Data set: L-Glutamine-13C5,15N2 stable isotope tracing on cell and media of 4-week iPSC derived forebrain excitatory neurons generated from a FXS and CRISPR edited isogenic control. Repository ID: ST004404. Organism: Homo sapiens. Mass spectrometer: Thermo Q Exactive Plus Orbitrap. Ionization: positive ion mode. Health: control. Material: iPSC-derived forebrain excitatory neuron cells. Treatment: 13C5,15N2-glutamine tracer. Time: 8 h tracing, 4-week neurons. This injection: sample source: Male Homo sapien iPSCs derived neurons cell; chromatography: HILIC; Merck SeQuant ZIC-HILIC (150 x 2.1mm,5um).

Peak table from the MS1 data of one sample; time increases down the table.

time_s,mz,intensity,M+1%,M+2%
317,283.070,4.5e5,-,-
317,136.087,4.2e5,-,-
317,101.071,3.9e5,-,-
317,327.206,3.8e5,-,-
317,279.059,2.0e5,-,-
317,206.048,1.9e5,-,-
317,175.098,1.9e5,-,-
317,135.067,1.2e5,-,-
317,120.102,1.0e5,-,-
317,188.093,9.0e4,-,-
317,211.108,7.9e4,-,-
318,124.087,7.9e5,-,-
318,262.091,7.1e5,-,-
318,92.111,6.7e5,-,-
318,122.072,6.4e5,-,-
318,459.190,4.1e5,-,-
318,145.097,3.5e5,-,-
318,263.084,3.5e5,-,-
318,154.098,2.5e5,-,-
318,370.233,2.2e5,-,-
318,163.098,1.9e5,-,-
318,236.124,1.6e5,-,-
318,114.128,1.5e5,-,-
318,129.066,1.0e5,-,-
320,550.210,8.0e5,-,-
320,74.061,6.6e5,-,-
320,515.161,6.4e5,-,-
320,125.082,2.9e5,-,-
320,85.040,1.4e5,-,-
320,204.085,1.3e5,-,-
320,114.055,1.3e5,-,-
321,168.077,4.4e5,-,-
321,136.087,3.8e5,-,-
321,753.256,2.6e5,-,-
321,141.102,2.5e5,-,-
321,75.056,2.1e5,-,-
324,110.072,7.1e5,-,-
326,141.139,4.1e5,-,-
330,100.076,4.7e5,-,-
331,256.132,6.8e5,-,-
